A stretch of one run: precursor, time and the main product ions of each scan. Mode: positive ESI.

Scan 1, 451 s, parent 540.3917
457.3487 100
458.3516 59
459.3559 18
540.3905 15
538.3365 14
269.2448 14
251.2357 10
233.2238 9
137.1305 7
538.8397 7
311.2550 6
537.4302 6
252.2397 5
270.2501 5
520.5098 5
460.3559 5
284.1416 5
389.1653 5
537.3916 4
202.1197 4
282.2310 4
77.0721 4

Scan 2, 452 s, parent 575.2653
575.2639 100
325.2013 27
307.1964 22
573.4772 12
496.4203 11
326.2014 8
497.4271 7
308.1990 7
376.2898 7
516.2813 7
573.2358 6
143.1114 6
199.1427 6
162.9819 6
183.1008 6
251.0387 6
289.2185 6
308.3152 6
192.0269 5
211.1370 5
213.1121 5
301.1740 5

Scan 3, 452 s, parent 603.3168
603.3131 100
483.3602 11
142.9380 7
307.1983 7
287.1515 5
325.1982 4
499.3607 4
391.2774 4
237.0718 3
239.0865 3
265.1001 3
395.3245 3
347.2795 3
435.2955 3
523.3643 3
295.1916 2
345.2188 2
457.3420 2
291.2443 2
326.2063 2
571.3365 2
563.4444 2

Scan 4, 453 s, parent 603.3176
603.3151 100
483.3658 6
142.9394 5
499.3603 4
265.1019 3
195.0608 2
239.0850 2
391.2760 2
523.3551 2
484.3654 2
347.2516 2
151.0335 1
601.4047 1
563.4314 1
237.0665 1
221.0734 1
287.1443 1
485.3649 1
255.2336 1
479.3929 1
144.9297 1
240.0934 1

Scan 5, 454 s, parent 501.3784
501.3745 100
498.3662 11
499.3836 9
481.4053 8
189.1629 8
469.3458 5
175.1476 5
235.1734 5
249.1818 5
439.3549 4
379.3466 4
337.8947 4
150.1269 4
287.2201 4
381.2888 3
175.1759 3
265.1569 3
91.0579 3
147.1163 3
171.0996 3
454.3556 3
133.1074 3

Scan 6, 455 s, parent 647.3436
647.3417 100
527.3886 10
528.3926 4
142.9377 3
195.0583 3
567.3877 3
337.1057 2
265.0997 2
283.1125 2
309.1291 2
243.1138 2
543.3879 2
523.3604 2
603.4201 2
221.0757 2
347.2523 2
239.0879 1
608.4221 1
193.0414 1
644.4233 1
311.1695 1
304.2265 1

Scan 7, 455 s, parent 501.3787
501.3755 100
499.3731 12
499.3081 10
498.3557 9
231.1223 8
469.3450 8
97.0662 6
219.2221 6
137.0983 6
213.1847 6
327.2774 6
356.2597 6
405.3622 6
215.1839 6
237.0740 6
298.9639 6
313.2614 6
185.1975 6
245.1259 6
286.2471 6
299.2872 6
321.2335 6

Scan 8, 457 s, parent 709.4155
709.4128 100
365.1368 36
707.3436 17
366.1419 13
628.4902 8
629.4975 8
707.4754 8
127.1151 6
367.1335 6
283.0768 5
131.0890 4
140.1464 4
225.1528 4
351.2818 4
453.3687 4
161.1215 4
346.1725 4
454.2625 4
489.2959 4
97.0643 4
206.1197 4
263.2114 4

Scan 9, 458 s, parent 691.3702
691.3655 100
571.4166 20
572.4175 7
142.9387 5
239.0847 4
591.4375 4
527.4014 3
589.4283 3
287.1438 3
573.4362 3
590.4265 3
309.1257 2
391.2799 2
365.1352 2
353.1595 2
195.0618 2
283.1081 2
323.2508 2
366.1350 2
588.4097 2
151.0321 1
221.0747 1

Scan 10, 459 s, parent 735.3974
735.3916 100
615.4431 39
635.4617 16
634.4511 15
616.4482 9
633.4545 6
617.4436 5
733.4704 4
287.1526 4
658.3540 4
636.4590 4
331.1757 4
618.4462 4
656.4927 3
195.0602 3
279.2324 3
583.6740 3
381.2913 3
527.4288 3
572.4111 3
733.6241 3
265.0998 2

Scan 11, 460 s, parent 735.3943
735.3937 100
615.4418 40
634.4560 21
616.4438 16
635.4616 12
633.4584 12
655.4999 6
636.4798 6
283.1153 5
309.1210 4
239.0857 4
617.4442 4
142.9398 3
149.0181 3
309.2843 3
435.3038 3
527.4147 3
656.5110 3
631.4299 3
330.3062 2
647.3264 2
109.1056 2

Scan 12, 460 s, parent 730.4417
633.4541 100
634.4602 44
635.4602 8
615.4464 6
629.5015 4
649.4283 3
233.0717 2

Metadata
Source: Homo sapiens
Instrument: maXis
Sample: material: skin swab
Title: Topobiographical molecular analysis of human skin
